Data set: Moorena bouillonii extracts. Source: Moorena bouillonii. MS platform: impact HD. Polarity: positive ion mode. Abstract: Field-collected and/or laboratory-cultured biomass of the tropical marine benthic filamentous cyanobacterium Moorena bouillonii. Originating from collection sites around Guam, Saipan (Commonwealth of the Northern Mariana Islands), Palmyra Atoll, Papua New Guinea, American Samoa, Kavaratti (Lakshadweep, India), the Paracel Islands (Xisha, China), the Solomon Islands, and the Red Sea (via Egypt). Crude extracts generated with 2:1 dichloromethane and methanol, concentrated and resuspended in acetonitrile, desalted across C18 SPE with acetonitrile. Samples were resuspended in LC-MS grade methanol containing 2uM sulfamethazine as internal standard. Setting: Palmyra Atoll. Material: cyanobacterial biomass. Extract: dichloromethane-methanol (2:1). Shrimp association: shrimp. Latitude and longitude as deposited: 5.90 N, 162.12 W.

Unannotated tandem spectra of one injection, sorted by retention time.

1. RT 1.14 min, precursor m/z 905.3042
100.0828	100
101.0866	6
869.3282	30
870.3303	14
871.3256	15
872.3265	5
905.3047	28

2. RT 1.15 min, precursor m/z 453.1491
100.0828	93
101.0862	4
107.0575	16
140.0820	4
143.0376	4
166.0103	31
171.0363	5
171.9848	21
184.0226	100
185.0263	8
186.0210	5
212.0559	8
337.0216	18
341.1247	7
355.0327	9

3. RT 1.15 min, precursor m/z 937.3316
100.0825	100
101.0860	6
184.0214	6
198.0394	16
516.2358	7
901.3515	21
902.3593	11
903.3512	11
904.3562	6
937.3304	34

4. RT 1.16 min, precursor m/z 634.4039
124.9949	3
156.1164	4
210.1312	23
211.1344	3
225.0568	63
226.0599	7
232.1149	9
352.1641	54
353.1672	10
408.0940	3
479.2686	28
480.2714	8
634.4041	100

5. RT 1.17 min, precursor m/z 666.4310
124.9944	2
210.1308	14
211.1351	2
225.0566	22
232.1152	5
239.0731	3
257.0854	12
352.1635	32
353.1678	7
366.1818	3
384.1920	11
385.1949	2
479.2689	32
480.2716	8
511.2946	2
634.4045	16
635.4072	7
666.4307	100

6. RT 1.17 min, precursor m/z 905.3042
100.0829	100
101.0864	5
869.3278	32
870.3309	17
871.3292	14
872.3296	6
905.3046	30

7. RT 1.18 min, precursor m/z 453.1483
100.0828	97
101.0864	5
107.0576	18
140.0820	6
143.0400	4
153.9740	6
166.0102	36
171.9850	21
184.0231	100
185.0255	10
186.0195	6
212.0570	9
337.0234	21
341.1259	6
355.0329	10

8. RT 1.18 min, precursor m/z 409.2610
100.0807	3
132.9447	4
309.2037	77
310.2071	20
409.2623	100

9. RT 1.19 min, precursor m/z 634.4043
124.9950	3
156.1162	3
210.1311	22
211.1352	3
225.0566	62
226.0604	7
232.1151	8
352.1641	52
353.1679	10
479.2689	31
480.2718	9
634.4036	100

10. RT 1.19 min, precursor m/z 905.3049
100.0829	100
101.0863	6
869.3262	30
870.3320	16
871.3271	14
872.3241	6
905.3040	30

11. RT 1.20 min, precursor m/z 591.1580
166.0100	33
171.9851	11
184.0228	100
185.0255	10
186.0199	4
189.9969	28
212.0564	83
213.0596	15
214.0531	4

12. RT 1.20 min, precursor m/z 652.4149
156.1160	5
210.1310	18
211.1351	3
225.0560	18
232.1149	4
243.0699	17
244.0740	3
352.1645	30
353.1663	5
370.1765	18
371.1811	4
479.2693	30
480.2731	12
497.2810	3
634.4008	10
635.4066	3
650.3786	8
652.4158	100

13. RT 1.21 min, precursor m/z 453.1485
100.0823	64
101.0849	8
107.0576	18
140.0821	6
143.0396	4
153.9726	6
166.0100	38
171.9850	24
184.0223	100
185.0251	11
212.0572	9
337.0233	15
341.1225	8
355.0317	13

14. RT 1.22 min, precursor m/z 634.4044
124.9943	3
156.1152	4
210.1312	21
211.1347	3
225.0568	61
226.0603	7
232.1147	8
250.1262	2
352.1644	53
353.1674	10
479.2681	30
480.2721	9
634.4039	100

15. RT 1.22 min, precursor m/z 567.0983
184.0222	6
355.0333	5
360.1158	19
377.0172	6
402.1277	51
403.1305	9
445.1176	6
487.1286	10
531.1203	100
532.1239	30
533.1218	11
567.0969	52

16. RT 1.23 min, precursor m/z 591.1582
166.0103	26
171.9851	9
184.0226	100
185.0263	8
186.0215	4
189.9977	23
212.0562	86
213.0588	15

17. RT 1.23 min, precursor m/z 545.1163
109.0733	5
153.9726	8
166.0104	31
171.9851	36
184.0228	100
185.0252	10
189.9971	8
337.0210	14
355.0327	38
356.0346	6

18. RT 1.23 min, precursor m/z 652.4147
210.1326	16
211.1340	5
225.0579	20
226.0575	3
232.1157	5
243.0681	19
250.1272	3
352.1634	31
353.1674	5
370.1750	13
371.1776	4
479.2669	27
480.2717	10
497.2812	3
634.4070	11
635.4025	4
650.3808	6
652.4152	100

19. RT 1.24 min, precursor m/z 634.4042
124.9948	4
156.1157	4
210.1311	23
211.1350	3
225.0569	67
226.0607	7
232.1147	9
352.1643	59
353.1676	11
479.2693	32
480.2720	8
634.4040	100

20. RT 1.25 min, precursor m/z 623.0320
269.9228	4
289.9314	5
290.9156	4
331.9439	9
351.9510	7
353.9464	4
373.9573	4
393.9641	18
413.9703	12
415.9663	10
455.9832	15
457.9794	5
475.9890	16
477.9860	31
540.0040	82
541.0070	9
558.0161	28
623.0321	100

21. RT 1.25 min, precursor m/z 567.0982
184.0224	6
360.1156	16
377.0154	5
402.1282	46
403.1313	8
438.1012	4
445.1173	4
487.1300	9
531.1205	100
532.1242	28
533.1206	13
565.0831	8
567.0971	53

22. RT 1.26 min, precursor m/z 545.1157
109.0733	6
153.9728	8
166.0105	27
171.9849	38
184.0227	100
185.0256	10
186.0197	4
189.9975	9
337.0206	15
355.0329	32
356.0351	5

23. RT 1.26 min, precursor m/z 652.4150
100.0833	3
156.1152	5
210.1310	21
225.0576	22
232.1163	9
243.0679	19
244.0757	4
250.1288	4
352.1642	31
353.1681	6
370.1782	15
479.2687	34
480.2740	11
497.2842	3
634.4000	9
635.4046	4
650.3788	12
652.4155	100

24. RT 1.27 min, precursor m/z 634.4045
124.9952	3
156.1162	3
210.1312	22
211.1344	3
225.0568	65
226.0603	7
232.1152	8
352.1643	55
353.1670	10
479.2690	28
480.2717	8
634.4037	100

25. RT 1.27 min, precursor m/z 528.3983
100.0828	94
101.0863	7
156.1158	36
200.1459	89
201.1493	10
228.1430	100
229.1461	14
301.2354	4

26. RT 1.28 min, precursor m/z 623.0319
269.9235	4
289.9308	6
290.9167	4
331.9442	10
351.9503	7
353.9451	4
393.9630	17
413.9699	12
415.9671	13
455.9826	18
457.9792	5
475.9893	20
477.9857	32
478.9828	4
540.0043	85
541.0062	10
558.0155	26
623.0319	100

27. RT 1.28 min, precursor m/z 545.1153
141.0287	4
153.9724	8
166.0104	27
168.0779	5
171.9851	38
184.0226	100
185.0258	9
189.9972	9
250.1277	8
268.1392	4
337.0216	14
355.0323	31
356.0355	5

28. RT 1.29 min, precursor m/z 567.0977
184.0218	6
360.1170	18
377.0182	9
394.0789	9
396.0776	5
402.1280	47
403.1318	11
436.0908	24
437.0932	5
438.0896	9
445.1189	6
487.1296	7
531.1205	100
532.1232	25
533.1189	10
565.0823	37
567.0944	55

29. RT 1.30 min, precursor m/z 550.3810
100.0834	4
141.0278	30
156.1159	8
168.0781	31
178.0638	7
184.0228	4
196.0753	15
200.1461	5
228.1434	8
250.1269	51
251.1299	7
268.1385	32
269.1414	5
295.1870	4
395.2448	25
396.2485	6
450.3251	12
550.3807	100

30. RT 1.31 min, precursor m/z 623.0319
289.9322	4
331.9436	9
351.9520	6
353.9477	4
393.9633	17
395.9603	4
413.9714	11
415.9662	11
455.9833	16
457.9787	5
475.9901	18
477.9853	30
540.0037	82
541.0067	8
558.0147	25
623.0319	100

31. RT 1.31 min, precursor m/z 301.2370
83.0540	6
100.0831	22
114.1013	6
146.0944	12
156.1154	100
157.1186	10
168.0463	4

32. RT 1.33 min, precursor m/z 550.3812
100.0826	6
141.0280	32
156.1159	8
168.0782	34
178.0637	8
196.0756	14
200.1463	6
228.1433	7
250.1270	51
251.1304	7
268.1386	34
269.1416	5
295.1877	5
395.2444	25
396.2469	6
450.3259	13
451.3293	4
550.3809	100

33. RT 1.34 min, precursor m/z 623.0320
289.9308	5
290.9150	4
331.9440	10
351.9519	6
393.9641	19
413.9702	12
415.9659	9
455.9831	16
457.9781	5
475.9900	17
477.9853	34
540.0040	83
541.0070	10
558.0151	28
623.0318	100

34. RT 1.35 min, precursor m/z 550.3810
100.0831	4
141.0279	30
156.1157	8
168.0779	31
178.0633	7
196.0755	15
200.1456	6
228.1436	8
250.1265	48
251.1300	7
268.1385	34
269.1417	4
295.1872	4
395.2446	24
396.2482	6
450.3249	13
451.3276	3
550.3806	100

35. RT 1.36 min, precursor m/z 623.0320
289.9306	5
331.9440	10
351.9512	7
393.9638	19
413.9703	11
415.9667	12
455.9825	16
457.9790	6
475.9899	17
477.9865	29
540.0042	83
541.0065	10
558.0151	27
623.0316	100

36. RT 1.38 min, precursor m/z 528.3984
100.0828	100
101.0863	8
156.1156	31
200.1459	79
201.1493	11
228.1430	83
229.1462	13

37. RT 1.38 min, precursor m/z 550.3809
100.0826	4
141.0279	30
156.1156	10
168.0781	32
178.0630	7
196.0754	16
200.1454	5
228.1430	7
250.1266	48
251.1302	8
268.1382	32
269.1414	5
295.1875	4
395.2446	23
396.2475	6
450.3257	12
451.3286	3
550.3806	100

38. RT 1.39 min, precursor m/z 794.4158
292.1214	54
293.1244	14
309.1717	8
406.2268	12
503.2831	100
504.2865	31
505.2877	5

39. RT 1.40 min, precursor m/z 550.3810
100.0827	7
141.0279	36
156.1161	11
168.0780	36
178.0634	8
196.0757	17
200.1465	6
228.1431	9
250.1268	56
251.1297	7
268.1382	35
269.1415	6
295.1884	5
395.2443	26
396.2481	5
450.3250	12
451.3268	4
550.3806	100

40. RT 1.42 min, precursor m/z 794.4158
261.1082	4
292.1209	55
293.1244	12
309.1686	7
406.2263	10
503.2833	100
504.2851	30
505.2903	5

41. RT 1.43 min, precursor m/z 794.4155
261.1078	4
292.1208	58
293.1244	13
309.1710	9
406.2278	13
503.2834	100
504.2869	28
505.2879	7

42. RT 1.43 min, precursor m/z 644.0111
100.0820	8
184.0233	11
200.1444	8
210.1312	8
212.0571	12
296.0502	11
312.1657	12
346.1853	6
422.1105	100
423.1128	19
424.1099	14
551.1129	12
552.1028	7
602.0236	8
611.1257	74
612.1277	16
613.1295	14
644.0115	20

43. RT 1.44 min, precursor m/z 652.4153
210.1319	19
225.0568	18
243.0685	20
352.1637	28
354.1793	15
370.1764	17
422.1090	16
423.1125	9
424.1087	29
425.1104	9
479.2694	32
611.1237	9
613.1236	23
614.1233	12
634.4033	10
649.0990	11
650.3941	20
652.4133	100

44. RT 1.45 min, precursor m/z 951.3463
100.0827	100
101.0862	8
184.0216	7
212.0564	21
345.2296	6
516.2314	6
915.3694	24
916.3704	11
917.3720	9
951.3456	51

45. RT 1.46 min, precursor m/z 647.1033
211.9808	10
234.0392	6
422.1104	100
423.1134	23
424.1083	30
425.1124	6
551.1000	9
553.1016	5
611.1256	75
612.1273	22
613.1221	32
614.1257	5
647.1033	23

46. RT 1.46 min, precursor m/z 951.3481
100.0827	100
101.0858	6
184.0237	7
212.0562	22
516.2350	5
704.2983	5
915.3696	22
916.3777	11
917.3685	11
918.3767	4
951.3460	50

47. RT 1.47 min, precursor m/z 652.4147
210.1310	18
225.0572	20
243.0681	18
352.1649	27
370.1773	14
422.1115	53
423.1129	23
424.1077	84
425.1095	23
479.2683	28
611.1246	28
612.1307	15
613.1235	64
614.1257	34
615.1223	14
649.1000	29
650.3907	16
652.4133	100

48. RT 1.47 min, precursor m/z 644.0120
184.0225	6
211.9814	7
212.0564	4
400.0538	5
422.1114	100
423.1120	15
424.1082	12
551.1044	9
611.1252	82
612.1268	21
613.1245	11

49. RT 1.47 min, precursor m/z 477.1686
100.0829	43
166.0106	31
184.0225	100
185.0251	9
186.0188	5
212.0561	31

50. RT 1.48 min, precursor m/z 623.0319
166.0104	16
171.9852	5
184.0227	49
189.9968	12
212.0561	44
289.9311	6
331.9439	11
351.9503	8
393.9631	19
413.9703	12
415.9664	11
455.9824	16
475.9894	18
477.9860	31
540.0038	85
541.0052	9
558.0142	28
623.0316	100

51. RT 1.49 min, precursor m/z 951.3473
100.0829	100
101.0864	6
184.0234	7
212.0565	22
213.0596	4
516.2346	6
915.3694	21
916.3735	11
917.3672	11
918.3702	4
951.3469	37

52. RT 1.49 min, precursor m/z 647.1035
211.9814	7
234.0404	5
363.0367	4
422.1103	100
423.1132	23
424.1078	33
425.1094	6
551.1034	10
611.1256	87
612.1284	25
613.1223	31
614.1235	6
647.1019	22

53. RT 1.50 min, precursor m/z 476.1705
100.0829	43
166.0103	31
184.0226	100
185.0261	11
186.0196	5
212.0563	32

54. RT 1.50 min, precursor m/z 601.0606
184.0226	5
394.0787	7
436.0902	21
437.0952	4
438.0876	7
565.0823	100
566.0854	27
567.0801	41
568.0836	8
601.0593	6

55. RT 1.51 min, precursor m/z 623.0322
166.0103	10
184.0225	31
189.9972	8
212.0562	27
289.9316	5
331.9438	10
351.9514	7
393.9634	18
413.9705	12
415.9657	11
455.9831	16
457.9787	5
475.9891	17
477.9854	33
540.0038	86
541.0052	10
558.0150	28
623.0312	100

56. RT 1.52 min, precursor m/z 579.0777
153.9731	7
166.0104	26
171.9852	41
184.0226	100
185.0255	9
189.9972	9
337.0214	19
355.0321	47
356.0354	7
579.0760	5

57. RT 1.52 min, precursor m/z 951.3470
100.0827	100
101.0861	7
184.0229	7
212.0564	20
516.2352	5
915.3708	23
916.3742	10
917.3676	11
951.3464	41

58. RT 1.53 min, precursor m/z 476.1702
100.0829	43
101.0855	4
166.0104	29
184.0227	100
185.0250	10
186.0188	4
212.0556	28

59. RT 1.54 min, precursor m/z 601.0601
184.0226	6
355.0327	4
377.0161	4
394.0781	8
436.0903	25
437.0942	6
438.0879	8
565.0823	100
566.0851	28
567.0803	39
568.0826	8
601.0598	5

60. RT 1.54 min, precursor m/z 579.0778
107.0572	4
153.9729	8
166.0106	28
171.9851	40
184.0228	100
185.0258	10
186.0198	4
189.9973	9
337.0214	19
355.0328	46
356.0356	7
579.0775	4

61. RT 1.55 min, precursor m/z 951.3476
100.0829	100
101.0857	8
184.0230	7
212.0563	23
516.2365	5
915.3707	22
916.3743	12
917.3682	11
918.3718	5
951.3475	46

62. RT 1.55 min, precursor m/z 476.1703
100.0829	43
166.0105	28
184.0227	100
185.0253	9
212.0563	30
213.0588	5

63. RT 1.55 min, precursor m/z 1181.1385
565.0829	93
566.0859	27
567.0803	38
568.0834	9
601.0603	100
602.0634	26
603.0582	72
604.0593	19
605.0546	15

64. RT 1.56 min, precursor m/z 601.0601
184.0230	7
355.0337	5
377.0164	4
394.0781	10
436.0906	27
437.0938	6
438.0880	9
565.0825	100
566.0851	29
567.0802	40
568.0823	7
601.0590	5

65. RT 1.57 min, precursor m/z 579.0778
107.0572	5
153.9728	8
166.0104	27
171.9853	38
184.0229	100
185.0258	9
189.9977	10
337.0216	18
355.0326	44
356.0354	6

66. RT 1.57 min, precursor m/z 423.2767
114.1008	6
323.2200	96
324.2229	19
423.2771	100

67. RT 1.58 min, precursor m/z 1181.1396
565.0834	93
566.0850	26
567.0817	40
568.0823	9
581.0740	4
601.0601	100
602.0641	26
603.0579	71
604.0600	19
605.0555	14

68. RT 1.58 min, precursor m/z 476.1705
100.0829	34
166.0108	29
184.0228	100
185.0254	9
186.0172	4
212.0565	24

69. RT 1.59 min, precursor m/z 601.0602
184.0228	7
377.0175	4
394.0782	8
436.0904	26
437.0935	6
438.0887	9
565.0825	100
566.0854	27
567.0798	40
568.0814	7
601.0603	5

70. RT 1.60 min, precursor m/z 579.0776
153.9725	7
166.0102	28
171.9850	40
184.0227	100
185.0258	8
189.9973	8
337.0216	20
355.0329	44
356.0355	8
357.0299	4
579.0764	5

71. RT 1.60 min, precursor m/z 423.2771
323.2203	85
324.2234	16
423.2765	100

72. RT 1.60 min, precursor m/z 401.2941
100.0829	100
101.0864	7
200.1456	43
201.1494	5
228.1429	28

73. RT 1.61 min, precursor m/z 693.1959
121.0747	58
157.0553	31
198.0388	100
215.0674	84
357.0943	41
385.0905	33
393.0719	33
395.0685	23
397.0913	41
415.1039	59
421.0675	21
423.2762	46
599.1745	81
600.1812	22
601.1725	31
635.1531	99
636.1561	38
637.1487	86

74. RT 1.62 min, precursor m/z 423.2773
323.2202	94
324.2236	18
423.2765	100
